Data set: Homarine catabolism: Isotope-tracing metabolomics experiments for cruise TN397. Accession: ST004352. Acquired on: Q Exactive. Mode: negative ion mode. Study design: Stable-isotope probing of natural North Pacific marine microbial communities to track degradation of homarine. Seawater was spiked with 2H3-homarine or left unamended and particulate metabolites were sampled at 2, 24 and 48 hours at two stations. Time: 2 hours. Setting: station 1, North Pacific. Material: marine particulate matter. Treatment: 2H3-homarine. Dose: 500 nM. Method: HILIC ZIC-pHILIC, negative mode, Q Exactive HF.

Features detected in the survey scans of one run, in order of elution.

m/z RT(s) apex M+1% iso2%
146.046 427 5.5e4 - -
119.035 427 4.7e4 - -
117.091 428 5.3e4 - -
157.011 429 4.9e4 - -
208.934 430 5.5e4 - -
77.968 431 7.1e4 - -
155.001 431 5.8e4 - -
112.014 431 5.6e4 - -
206.046 435 5.3e4 - -
129.030 435 4.6e4 - -
135.067 437 4.3e5 - -
124.051 437 3.8e5 - -
134.071 437 3.4e5 - -
160.062 437 2.6e5 - -
202.073 437 2.5e5 - -
200.094 437 2.1e5 - -
225.089 437 2.1e5 - -
179.057 437 2.1e5 - -
112.040 437 1.7e5 - -
184.062 437 1.7e5 - -
108.039 437 1.7e5 - -
151.062 437 1.4e5 - -
199.073 437 1.1e5 - -
213.089 437 1.1e5 - -
214.081 437 9.8e4 - -
191.057 437 8.1e4 - -
178.073 437 7.3e4 - -
117.019 437 6.8e4 - -
187.073 437 6.4e4 - -
205.073 437 5.9e4 - -
126.030 437 5.8e4 - -
110.071 437 5.6e4 - -
125.071 437 5.3e4 - -
180.077 437 5.1e4 - -
134.054 437 4.9e4 - -
176.057 438 5.4e4 - -
293.176 438 5.0e4 - -
85.003 438 4.0e4 - -
115.006 438 4.8e4 - -
336.328 438 4.0e4 - -
61.036 439 8.7e4 - -
61.017 440 4.6e5 - -
194.905 440 6.5e4 - -
84.044 440 5.6e4 - -
208.934 440 5.0e4 - -
194.939 440 4.9e4 - -
211.912 440 4.5e4 - -
170.996 443 1.2e5 - -
61.004 443 8.6e4 - -
235.953 443 8.6e4 - -
159.029 443 8.2e4 - -
162.041 444 2.3e5 - -
214.081 444 1.2e5 - -
173.957 444 5.6e4 - -
164.035 444 4.2e4 - -
129.055 447 5.5e4 - -
124.051 448 4.6e5 - -
82.960 448 6.3e4 - -
187.073 448 4.8e4 - -
135.067 448 5.5e5 - -
175.062 448 4.4e5 - -
179.057 448 2.3e5 - -
119.024 448 2.1e5 - -
112.040 448 1.6e5 - -
184.062 448 1.5e5 - -
191.093 448 1.5e5 - -
140.046 448 1.4e5 - -
164.082 448 1.4e5 - -
146.054 448 1.3e5 - -
158.071 448 1.3e5 - -
149.082 448 1.2e5 - -
80.024 448 1.1e5 - -
117.019 448 9.9e4 - -
150.030 448 8.5e4 - -
119.048 448 8.0e4 - -
126.030 448 7.7e4 - -
61.037 448 7.1e4 - -
101.034 448 7.0e4 - -
185.046 448 4.7e4 - -
160.062 449 3.7e5 - -
134.071 449 3.3e5 - -
200.094 449 2.5e5 - -
225.089 449 2.0e5 - -
216.089 449 1.5e5 - -
174.078 449 1.5e5 - -
151.062 449 1.5e5 - -
176.082 449 1.4e5 - -
119.035 449 9.7e4 - -
122.071 449 8.5e4 - -
147.030 449 7.6e4 - -
171.138 449 5.1e4 - -
157.011 450 6.0e4 - -
154.947 451 1.3e5 - -
61.027 452 1.1e5 - -
172.957 455 4.7e5 - -
61.004 455 8.3e4 - -
232.924 455 4.3e4 - -
72.992 456 9.4e4 - -
175.062 457 5.5e5 - -
90.009 457 5.3e5 - -
97.040 457 5.0e5 - -
108.019 457 4.3e5 - -
173.083 457 4.2e5 - -
172.062 457 4.1e5 - -
162.067 457 4.1e5 - -
138.066 457 4.1e5 - -
146.071 457 4.0e5 - -
200.094 457 3.9e5 - -
160.062 457 3.7e5 - -
177.077 457 3.5e5 - -
189.078 457 3.4e5 - -
149.046 457 3.2e5 - -
144.056 457 3.2e5 - -
98.024 457 3.1e5 - -
202.073 457 3.1e5 - -
119.024 457 3.0e5 - -
125.035 457 2.9e5 - -
225.089 457 2.8e5 - -
179.057 457 2.8e5 - -
198.078 457 2.8e5 - -
84.019 457 2.6e5 - -
174.078 457 2.5e5 - -
184.062 457 2.3e5 - -
94.040 457 2.3e5 - -
112.040 457 2.2e5 - -
216.089 457 2.2e5 - -
167.057 457 2.2e5 - -
133.040 457 2.0e5 - -
178.062 457 2.0e5 - -
187.062 457 2.0e5 - -
104.024 457 2.0e5 - -
160.051 457 2.0e5 - -
137.046 457 1.9e5 - -
190.073 457 1.9e5 - -
161.082 457 1.8e5 - -
158.046 457 1.8e5 - -
98.035 457 1.7e5 - -
137.035 457 1.7e5 - -
173.046 457 1.7e5 - -
164.046 457 1.7e5 - -
146.035 457 1.7e5 - -
152.046 457 1.6e5 - -
185.083 457 1.6e5 - -
138.030 457 1.6e5 - -
199.073 457 1.5e5 - -
201.078 457 1.5e5 - -
201.089 457 1.5e5 - -
239.106 457 1.5e5 - -
188.093 457 1.4e5 - -
213.089 457 1.4e5 - -
126.066 457 1.4e5 - -
205.073 457 1.4e5 - -
139.050 457 1.4e5 - -
123.067 457 1.3e5 - -
188.057 457 1.3e5 - -
204.088 457 1.3e5 - -
94.003 457 1.3e5 - -
193.073 457 1.3e5 - -
139.061 457 1.3e5 - -
112.051 457 1.3e5 - -
120.019 457 1.3e5 - -
154.061 457 1.2e5 - -
166.062 457 1.2e5 - -
174.067 457 1.2e5 - -
228.089 457 1.2e5 - -
210.078 457 1.1e5 - -
115.050 457 1.1e5 - -
169.051 457 1.0e5 - -
183.067 457 1.0e5 - -
178.072 457 1.0e5 - -
85.040 457 1.0e5 - -
68.024 457 9.7e4 - -
155.035 457 9.0e4 - -
143.035 457 9.0e4 - -
93.020 457 8.8e4 - -
151.050 457 8.7e4 - -
176.057 457 8.5e4 - -
200.057 457 8.1e4 - -
146.045 457 8.1e4 - -
191.057 457 7.9e4 - -
79.029 457 7.5e4 - -
215.093 457 6.3e4 - -
199.062 457 5.8e4 - -
228.069 457 5.4e4 - -
96.044 457 5.3e4 - -
114.935 457 5.1e4 - -
117.091 459 4.9e4 - -
337.906 460 4.6e4 - -
78.966 461 6.8e4 - -
284.268 461 5.3e4 - -
180.052 461 4.9e4 - -
471.943 461 4.4e4 - -
155.001 463 5.0e4 - -
61.004 464 7.4e4 - -
178.062 466 4.8e4 - -
61.036 467 9.7e4 - -
61.001 468 3.9e5 - -
235.121 468 6.3e4 - -
183.067 468 4.8e4 - -
215.074 470 1.5e5 - -
